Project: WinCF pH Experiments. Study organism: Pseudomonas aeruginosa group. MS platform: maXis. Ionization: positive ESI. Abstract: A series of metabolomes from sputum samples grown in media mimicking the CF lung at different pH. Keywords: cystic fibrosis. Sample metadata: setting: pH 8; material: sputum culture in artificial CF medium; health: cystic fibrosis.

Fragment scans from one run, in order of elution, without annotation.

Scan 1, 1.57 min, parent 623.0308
MZ	Height
57.038	2123
136.057	3355
161.019	3013
227.082	2534
265.032	3286
333.955	2808
351.939	2464
353.223	1848
355.153	2534
362.995	2397
365.940	3560
391.979	2739
393.965	2534
413.975	2603
428.951	2670
437.494	3013
447.130	2534
457.985	2397
466.271	2328
476.000	1575
477.976	4384
478.045	2739
478.954	2123
479.015	3150
503.946	3150
519.880	2670
524.053	2670
536.076	3902
540.001	7121
541.011	2603
543.590	3286
558.024	5616
559.001	4518
562.536	4589
619.627	1986
623.027	10000

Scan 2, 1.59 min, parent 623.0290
MZ	Height
48.001	3440
136.059	2312
235.962	3172
249.064	2634
329.029	2849
340.936	2902
351.980	3494
357.085	1398
372.963	2473
392.876	1989
393.976	2312
402.836	2580
415.173	2525
417.180	2257
456.982	2203
459.906	2151
467.190	1720
472.917	2096
477.990	2151
478.986	1666
491.124	3172
503.130	1935
516.726	1989
519.721	2473
523.117	2203
539.997	3333
540.984	2634
558.022	6289
558.067	1344
581.279	3548
601.070	2525
619.914	2042
620.297	2257
623.030	10000

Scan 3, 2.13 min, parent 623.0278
MZ	Height
98.922	2362
175.037	1890
177.052	1694
218.196	2324
225.999	1615
234.154	1773
247.936	1654
253.149	2048
254.952	2166
289.945	2245
306.855	1732
331.952	2638
336.943	1694
339.960	1811
343.005	1890
359.089	2008
369.970	1615
371.045	1615
385.468	2441
393.982	2245
394.967	1930
401.962	2441
405.064	1615
413.234	2127
415.995	1575
428.012	2127
435.032	2403
455.983	2678
457.993	2362
477.994	4096
496.007	2008
527.138	2048
533.101	1732
540.009	5749
558.001	3191
623.026	10000

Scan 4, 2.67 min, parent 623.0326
MZ	Height
136.058	1976
152.055	3790
174.037	4557
182.092	2056
188.074	2822
188.112	1935
190.094	2016
205.081	2137
213.207	2339
216.085	2096
230.109	2056
253.127	1855
258.110	2257
268.128	1935
279.116	2096
279.156	2096
286.135	3267
289.956	2137
297.080	1895
331.112	2137
380.160	3104
393.964	1976
394.181	2016
398.241	2177
419.229	2661
444.138	2137
456.204	10000
477.983	4718
503.977	2137
505.374	1855
514.144	2056
540.001	3830
540.053	1976
558.023	1976
609.024	1935
623.028	8670

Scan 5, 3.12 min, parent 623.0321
MZ	Height
120.080	2203
132.118	1132
136.077	1498
141.056	1682
158.096	2140
165.100	1376
209.057	1376
211.163	1560
220.162	1223
227.981	1620
268.131	1927
327.177	1652
337.078	1132
360.133	1407
368.102	2050
373.138	1223
398.204	1162
415.962	2050
418.915	1682
419.183	1193
448.993	1376
454.727	1468
463.150	1315
475.990	1193
477.968	1285
497.420	1468
504.873	1560
506.988	1162
527.215	1560
539.998	4281
558.004	1468
558.120	1590
568.002	1805
596.185	1285
607.106	1620
623.033	10000

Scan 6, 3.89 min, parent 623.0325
MZ	Height
103.055	4087
112.097	2516
185.131	4087
199.108	2704
232.058	5472
232.922	3899
274.928	2830
302.916	2894
314.148	3335
335.224	3208
350.698	2768
351.115	4027
352.021	2516
370.131	3145
371.961	2830
372.963	2768
389.029	2578
415.967	6669
424.177	3459
427.285	2578
438.198	2454
460.256	3018
464.367	2956
478.980	2516
506.077	2454
510.285	2894
540.010	3899
541.002	4215
543.057	2768
545.900	2454
547.192	3082
587.126	3775
599.161	2578
607.961	5977
621.390	3082
623.038	10000

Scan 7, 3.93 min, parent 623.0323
MZ	Height
129.106	1983
157.130	1811
177.050	2112
209.146	2716
261.150	1767
270.974	2328
292.004	1638
295.715	2544
303.113	2025
310.165	1853
330.108	2413
345.200	1767
349.958	1897
383.131	2112
394.711	2629
422.128	1767
422.986	1681
445.262	1724
448.910	1638
458.943	1939
471.095	2025
475.997	2371
477.994	3922
478.993	1767
486.224	2284
487.716	2672
519.767	2197
540.014	8234
549.958	1853
559.015	3275
602.020	2413
605.948	1724
606.966	1767
607.951	1897
621.261	1724
623.030	10000

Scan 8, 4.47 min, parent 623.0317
MZ	Height
186.947	2664
186.966	2490
193.048	2664
204.979	3275
207.110	2446
215.107	3495
215.127	2053
232.051	1878
243.093	1878
288.988	2708
295.045	2533
308.022	2751
309.944	2446
319.103	2402
322.192	1922
331.954	1965
387.000	2141
393.968	2009
420.108	2053
421.086	2577
437.201	2795
447.012	2141
448.787	2838
470.033	1878
482.920	2184
483.995	2053
504.264	1922
525.943	2184
529.148	2272
540.011	4282
541.032	1878
541.293	3187
558.030	2009
562.035	2053
609.328	2009
623.026	10000

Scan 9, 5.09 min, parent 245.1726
MZ	Height
62.903	457
93.070	416
95.982	403
97.969	410
97.995	322
98.971	470
100.991	416
107.088	531
110.006	423
115.056	363
118.054	504
120.047	846
122.107	369
125.060	430
130.064	906
131.074	578
141.064	457
145.051	410
158.055	873
158.985	363
159.067	10000
160.074	1874
161.078	383
162.075	376
172.075	2834
173.080	1142
174.034	430
174.086	685
183.105	430
184.074	336
185.084	329
186.088	450
187.004	363
200.107	322
225.038	410
245.173	1001

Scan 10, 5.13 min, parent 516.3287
MZ	Height
73.063	948
103.123	1083
105.080	1199
107.085	1044
174.050	967
184.072	1122
185.012	870
194.122	1064
194.887	1064
218.888	812
228.144	870
231.048	948
235.166	1102
237.130	1025
244.167	2495
253.197	1006
256.112	851
257.259	1199
275.152	1160
307.057	832
309.130	1102
322.239	1025
331.193	928
332.195	1064
335.002	870
336.958	986
342.947	812
354.869	1122
365.956	967
370.170	1180
390.222	1219
400.040	1064
416.231	967
441.312	851
486.917	948
516.330	10000

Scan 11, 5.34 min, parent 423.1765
MZ	Height
100.072	1226
104.074	925
122.094	1032
123.100	1161
124.086	1118
141.090	1011
142.937	10000
143.935	1268
144.938	1140
150.024	1204
158.026	817
159.080	925
195.095	731
225.205	839
234.061	839
243.065	1032
245.015	1333
258.970	774
264.269	989
267.127	1075
268.926	968
281.036	989
292.704	1462
305.176	688
320.981	731
322.235	989
324.222	946
325.215	774
339.235	1377
350.226	968
353.152	903
357.205	1290
403.047	1312
407.281	1032
421.200	1290
421.258	581

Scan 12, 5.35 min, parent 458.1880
MZ	Height
119.087	883
135.079	818
135.119	690
136.923	979
139.149	739
161.130	1027
172.136	706
178.160	1011
195.098	770
205.016	963
229.076	995
232.076	690
241.178	706
245.068	1108
245.230	1749
257.101	915
260.133	739
280.882	690
288.982	690
291.233	979
293.017	690
299.143	690
302.155	722
303.235	1027
319.193	1670
320.196	835
324.258	722
335.187	706
337.204	10000
338.206	4590
355.214	2905
356.218	706
360.193	770
413.255	818
418.159	739
453.068	883

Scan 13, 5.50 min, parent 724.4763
MZ	Height
131.070	842
141.069	1149
150.097	745
163.076	1019
175.104	858
216.141	793
288.290	760
288.786	971
299.232	760
309.210	955
310.263	874
315.160	858
338.101	745
357.235	728
379.177	728
380.249	712
383.275	809
395.181	1133
409.177	793
412.109	777
437.192	10000
438.199	3542
438.266	1149
439.209	1262
443.054	1165
455.182	955
468.101	745
473.025	842
474.280	728
485.002	728
525.903	745
541.423	971
549.795	745
653.924	712
666.488	842
667.504	1003

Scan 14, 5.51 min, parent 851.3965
MZ	Height
112.892	1198
133.983	1179
138.053	1083
184.072	931
185.071	856
186.062	1198
297.234	779
305.200	1122
346.949	1046
398.900	894
408.879	837
410.166	1198
437.193	10000
437.295	912
438.197	4353
439.209	837
451.171	779
455.207	856
488.902	1046
507.133	837
530.256	1008
538.808	894
538.910	1350
546.904	1064
595.018	798
597.153	798
603.279	798
605.390	856
607.608	931
615.147	875
620.696	779
622.897	1160
632.114	875
713.208	817
716.977	912
809.019	817

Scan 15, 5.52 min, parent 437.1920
MZ	Height
51.081	702
109.106	1140
120.082	760
121.093	877
135.080	1228
139.055	1125
142.024	687
144.066	673
145.067	804
149.015	862
152.049	673
158.089	702
180.906	950
183.054	789
195.095	789
243.022	1053
243.105	877
245.202	818
251.120	892
265.106	775
265.142	789
266.282	2120
269.069	717
273.190	731
279.814	687
298.267	1068
303.118	1433
315.068	980
319.192	818
323.196	702
336.983	1111
337.225	687
340.173	789
378.685	731
391.140	731
437.193	10000

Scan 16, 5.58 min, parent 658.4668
MZ	Height
92.871	552
119.080	662
120.080	731
122.063	745
129.052	648
133.084	1310
135.078	621
145.060	731
159.080	662
199.183	676
226.253	607
242.247	676
242.281	1876
244.141	676
244.263	10000
245.264	2469
267.900	621
300.847	565
301.078	524
302.259	593
314.778	621
325.713	621
338.105	635
365.161	648
388.820	786
424.921	759
437.194	2483
438.202	1379
438.243	552
453.144	552
507.101	717
543.274	607
557.061	565
563.276	621
567.856	607
625.444	607

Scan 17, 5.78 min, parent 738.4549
MZ	Height
173.079	484
176.107	547
184.075	1332
195.206	557
229.133	447
288.837	611
303.165	402
303.715	429
304.093	566
317.036	420
321.198	392
321.237	776
323.267	511
323.342	438
324.254	520
335.216	420
338.105	693
367.158	392
407.168	410
426.911	593
437.193	10000
437.295	657
438.195	2272
438.262	465
440.786	456
441.257	447
454.177	657
458.921	511
486.022	402
509.211	402
551.926	447
564.087	438
590.415	402
599.073	420
724.452	484
735.591	410

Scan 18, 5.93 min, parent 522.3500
MZ	Height
104.106	995
123.133	942
124.997	1135
147.126	1204
155.202	1064
173.031	1082
184.072	10000
185.076	1030
185.999	803
186.089	768
195.122	855
209.114	1030
225.109	855
228.829	751
244.890	960
245.080	942
247.163	751
249.107	977
250.956	803
251.170	908
257.108	786
258.107	890
261.169	768
266.178	1082
279.185	786
318.953	768
338.241	1082
338.279	942
367.268	751
371.160	837
375.118	942
387.187	942
407.103	837
433.093	786
461.203	873
466.210	803

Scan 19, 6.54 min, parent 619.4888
MZ	Height
95.085	1963
125.031	1693
155.009	1532
235.098	1290
239.226	1532
259.034	1505
279.202	1398
283.035	1290
292.234	1666
293.241	1398
307.133	2151
316.233	1317
317.210	1371
317.252	2043
319.221	3037
321.240	10000
321.308	1613
338.916	1425
339.233	1344
341.299	2070
343.222	2366
347.092	1398
351.275	1425
352.252	1317
364.135	1317
364.276	1774
365.133	2581
366.137	1666
377.135	2258
403.142	1371
429.317	1371
477.236	1371
533.193	1398
540.114	1559
617.338	1559
617.376	1505

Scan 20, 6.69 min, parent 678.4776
MZ	Height
52.979	1296
104.108	1044
117.091	1094
131.067	2661
133.086	10000
147.078	3635
161.125	1145
165.090	4412
177.112	6548
178.112	1498
184.074	5303
185.074	2474
209.119	2542
211.139	1262
221.139	1482
239.143	1061
247.204	1145
248.205	1683
253.148	1448
274.225	1599
291.231	6685
292.234	2222
307.172	1094
313.278	1061
317.248	1718
327.204	1161
359.210	1077
365.305	1061
371.222	1313
379.299	1145
385.215	1044
401.248	1111
548.216	1061
615.591	1229
661.453	1296
678.483	1970

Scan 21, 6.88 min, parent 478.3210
MZ	Height
104.102	906
120.065	937
133.103	1290
136.117	906
164.932	707
169.083	784
172.058	876
180.089	891
182.052	814
182.157	952
193.101	753
203.111	692
225.110	768
240.108	737
241.271	999
242.247	753
251.123	922
257.131	937
293.197	906
297.066	860
307.103	922
322.307	692
331.210	737
335.300	937
345.228	1075
348.654	829
349.058	814
357.168	768
378.167	784
400.275	799
407.264	937
435.223	753
435.256	891
449.411	768
462.334	707
478.320	10000

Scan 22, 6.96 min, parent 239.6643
MZ	Height
95.102	7158
103.055	7656
107.074	6172
119.085	5308
123.061	9629
138.042	5308
141.125	7158
154.111	8394
155.007	5557
161.974	7285
166.834	4197
168.056	6421
175.122	5801
176.115	4814
178.171	7656
180.004	7778
188.093	8271
191.139	4814
192.136	4814
200.206	6665
203.123	7529
204.118	10000
209.086	8149
210.114	3704
211.129	7900
218.136	9258
221.102	6914
233.064	7900

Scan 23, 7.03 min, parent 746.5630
MZ	Height
77.903	846
102.066	863
119.084	1015
123.058	931
126.055	1642
133.084	5820
134.090	1151
135.090	897
165.157	880
177.111	1776
184.073	10000
185.074	1980
195.004	914
219.120	999
221.135	1371
265.171	931
267.185	846
279.153	863
283.109	931
309.152	914
309.189	880
380.289	947
398.868	914
416.195	1083
418.192	981
461.096	897
534.862	931
547.327	2437
548.344	897
603.084	947
603.552	1421
604.545	2267
607.565	1523
611.284	947
684.498	897
746.554	880

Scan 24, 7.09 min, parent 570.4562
MZ	Height
109.103	2495
131.070	2416
133.086	10000
151.139	1257
159.115	1038
162.085	1218
172.914	1058
174.076	1277
177.111	2235
186.920	1198
190.044	1138
201.124	1317
222.134	1058
255.152	1138
263.158	1317
270.114	1078
270.317	3792
271.320	1936
280.077	1118
280.180	1338
293.208	1377
298.298	1138
301.142	1816
302.149	978
305.203	1038
329.667	1298
344.185	978
347.255	1218
349.174	1078
355.209	1158
393.306	1038
452.138	1158
459.360	1398
477.350	1058
478.266	1098
567.544	1198

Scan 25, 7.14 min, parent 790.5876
MZ	Height
86.009	597
98.988	877
131.072	714
133.085	1603
175.101	667
177.113	1205
182.197	632
183.215	1029
184.072	10000
185.078	1216
186.081	690
197.126	655
221.138	1884
222.143	608
265.168	807
267.273	760
271.261	737
282.280	784
296.238	818
312.216	690
315.288	702
321.234	725
372.268	608
396.304	667
415.286	585
423.194	620
457.165	702
479.132	655
536.318	678
536.582	748
581.787	690
598.475	690
606.550	597
649.534	655
773.554	924
787.642	807

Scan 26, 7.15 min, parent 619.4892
MZ	Height
104.107	1338
123.038	1611
123.118	1459
134.070	1338
164.935	2128
184.075	3618
184.137	1398
195.020	1550
209.112	1520
217.012	1338
219.082	1581
225.122	1367
242.279	1550
247.204	1338
252.135	2036
253.887	1307
265.246	1459
277.207	1307
291.234	1581
321.239	10000
321.957	1671
322.242	2219
324.169	1885
326.032	1642
335.278	1338
336.273	1459
341.256	1338
344.255	1915
351.283	1793
355.217	1459
389.295	1338
413.179	1489
429.210	1854
479.376	1367
517.218	1459
540.014	3191

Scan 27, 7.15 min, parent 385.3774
MZ	Height
100.074	1000
102.068	1018
112.032	625
113.137	1036
127.109	839
129.088	839
136.117	696
136.930	947
152.111	822
163.147	875
165.087	857
180.011	786
206.068	732
223.172	822
230.030	625
230.936	822
252.262	625
255.073	1107
265.113	643
268.265	625
294.329	1125
302.954	1000
303.155	1000
308.229	643
308.337	928
310.347	911
311.164	750
312.325	911
324.324	10000
325.328	3215
334.343	1018
342.288	786
346.009	947
356.207	786
363.249	786
383.403	982

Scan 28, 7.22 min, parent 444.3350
MZ	Height
99.094	2269
112.051	2975
116.075	2081
140.142	2232
142.026	2081
164.934	2120
173.029	1860
184.070	1934
201.087	1673
227.136	1525
229.136	2008
235.126	2193
236.166	1710
240.123	1525
247.166	1636
261.121	1636
270.321	2417
271.317	2008
279.947	1599
289.130	1487
311.297	1710
316.788	1860
317.914	3829
320.290	1784
323.174	2305
327.056	1784
331.221	1748
333.293	1450
344.336	1413
345.229	2045
354.082	1673
365.126	1413
369.336	1450
384.225	1934
428.156	1748
444.337	10000

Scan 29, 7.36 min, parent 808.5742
MZ	Height
84.081	665
135.004	692
137.969	801
177.106	746
184.073	10000
185.075	1642
206.119	679
207.998	773
270.319	1140
271.321	679
284.871	841
309.189	1004
326.937	679
327.272	732
327.358	746
339.292	950
340.290	651
346.911	665
347.289	977
363.294	828
433.305	950
446.252	869
466.313	855
534.305	732
552.510	977
592.953	760
638.607	869
650.436	977
651.430	651
673.423	706
711.186	828
782.652	692
805.585	692
805.675	882
806.459	719
808.578	1099

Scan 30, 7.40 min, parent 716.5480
MZ	Height
74.966	601
124.997	669
133.085	4399
177.112	1576
184.071	10000
194.097	692
197.228	612
239.130	623
241.246	669
265.158	862
265.249	964
265.271	726
266.111	714
270.323	714
308.299	873
309.193	657
338.255	623
349.211	635
353.216	1031
364.299	805
377.143	612
377.263	635
391.290	850
415.315	635
436.277	816
492.261	737
503.307	1157
504.306	714
505.228	1031
573.492	952
575.504	1009
576.539	952
577.513	3083
578.526	941
578.593	669
620.424	760

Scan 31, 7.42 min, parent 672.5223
MZ	Height
125.131	1331
126.053	1103
129.088	1027
133.085	10000
134.089	2206
141.097	1122
164.924	1141
177.110	3499
184.070	3384
197.224	1083
204.086	1825
219.072	1064
219.124	1521
222.890	1179
264.268	1255
265.158	1368
267.136	1368
277.077	1255
297.820	1122
309.184	1236
317.152	1008
319.117	1008
325.269	2244
326.277	1008
337.089	1198
377.185	1160
415.246	2034
416.250	1216
421.237	1122
432.783	1255
459.277	2300
468.143	1064
483.156	1730
490.381	1046
615.274	1141
640.506	1083

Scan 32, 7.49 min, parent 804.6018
MZ	Height
124.993	385
133.086	1429
135.101	399
166.087	392
167.070	364
172.115	406
175.098	603
177.113	1030
184.073	10000
185.074	497
186.079	722
193.195	456
241.250	630
264.267	813
265.168	673
265.266	385
279.236	533
285.274	834
286.287	385
354.135	406
357.370	435
363.321	385
374.341	414
380.272	399
392.309	406
395.366	399
476.060	406
591.583	371
604.592	392
617.516	511
725.555	406
787.563	946
790.206	435
801.647	540
802.673	470
804.595	883

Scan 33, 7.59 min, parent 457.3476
MZ	Height
97.066	852
109.101	944
121.064	1148
125.064	944
129.067	1593
135.089	833
168.077	1037
173.084	1166
174.147	1686
180.962	1093
184.077	1333
202.986	1000
205.130	852
208.090	870
237.087	1148
242.938	1222
245.980	963
259.178	1148
261.127	889
281.132	833
281.229	889
295.103	1278
304.967	1037
316.307	1019
324.716	926
325.311	2371
328.276	1037
343.270	889
378.151	1000
383.294	908
392.340	1222
393.333	889
415.290	852
416.271	944
438.336	2371
457.349	10000

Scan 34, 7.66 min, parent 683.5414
MZ	Height
140.145	424
141.161	393
164.009	337
184.073	456
211.213	424
227.238	306
227.274	312
236.977	318
244.937	331
257.118	318
270.320	368
283.296	306
291.230	343
297.241	418
300.940	343
325.254	331
327.067	356
333.272	368
340.353	312
345.122	443
350.282	325
351.251	1417
352.170	318
352.252	343
353.265	10000
353.421	356
354.269	2827
355.275	724
375.296	312
388.394	424
395.303	368
473.159	312
495.399	337
496.405	387
622.014	331
671.670	381

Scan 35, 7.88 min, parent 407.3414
MZ	Height
95.085	648
121.038	815
122.090	889
127.149	926
135.113	759
136.075	630
149.029	1222
182.083	1000
184.072	2074
195.091	1130
213.161	815
221.179	908
222.146	963
235.123	833
237.161	778
239.161	889
245.022	1093
250.173	815
254.201	1204
254.248	1130
262.253	685
264.270	741
273.043	722
293.154	944
306.219	1019
307.270	815
310.305	759
313.240	852
339.232	889
343.039	944
347.267	741
347.334	1148
399.790	685
404.350	815
405.309	963
407.344	10000

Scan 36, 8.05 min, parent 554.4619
MZ	Height
78.901	1119
113.128	1324
133.086	10000
134.091	2512
135.004	1256
141.160	1256
173.084	1187
177.112	3081
184.074	1165
187.148	1278
193.117	1165
195.113	1278
196.129	1713
225.044	1370
238.208	1233
239.148	2054
241.098	1165
244.145	1370
256.147	1210
266.162	1438
267.835	1233
270.313	1986
282.276	1256
312.290	1324
313.281	1278
340.301	1301
344.207	1141
358.055	1165
365.298	1370
375.215	1233
375.273	1278
377.216	1141
383.146	1598
397.345	1141
492.543	1141
510.297	1187

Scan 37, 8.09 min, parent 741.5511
MZ	Height
133.082	696
135.004	832
138.054	696
142.095	723
144.061	750
163.068	764
164.010	1268
183.834	1146
184.073	10000
185.068	832
186.076	1337
194.998	737
205.084	764
265.268	955
267.269	723
279.192	723
292.265	682
310.200	818
310.277	846
319.177	900
325.264	723
357.201	709
363.275	955
371.279	805
381.295	4392
382.302	1951
405.339	955
533.377	873
598.328	778
601.517	696
602.537	737
602.576	791
603.527	2443
683.497	1091
684.252	832
741.550	1105

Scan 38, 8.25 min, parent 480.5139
MZ	Height
109.104	1023
119.089	1337
121.062	898
138.056	1002
153.159	898
166.082	1169
173.011	960
177.164	981
185.166	1023
199.052	898
226.247	1294
228.258	1691
233.280	1107
238.261	1023
253.216	1148
253.273	1064
254.278	1023
264.269	1357
270.274	960
272.307	1440
286.315	1357
305.096	1337
305.210	960
327.254	1127
338.328	1399
339.275	1294
368.317	898
377.294	1232
378.306	898
383.349	981
387.282	1023
462.287	981
465.314	1211
477.445	1064
478.366	1294
480.510	10000

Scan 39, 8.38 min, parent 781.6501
MZ	Height
164.880	318
184.072	10000
185.074	879
381.299	1317
418.728	310
423.342	8418
424.345	2886
425.343	404
494.565	338
599.484	301
721.472	433

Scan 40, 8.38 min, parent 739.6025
MZ	Height
184.072	3311
185.076	940
381.296	10000
382.299	3943
383.304	805
600.516	312
603.536	370
682.476	447
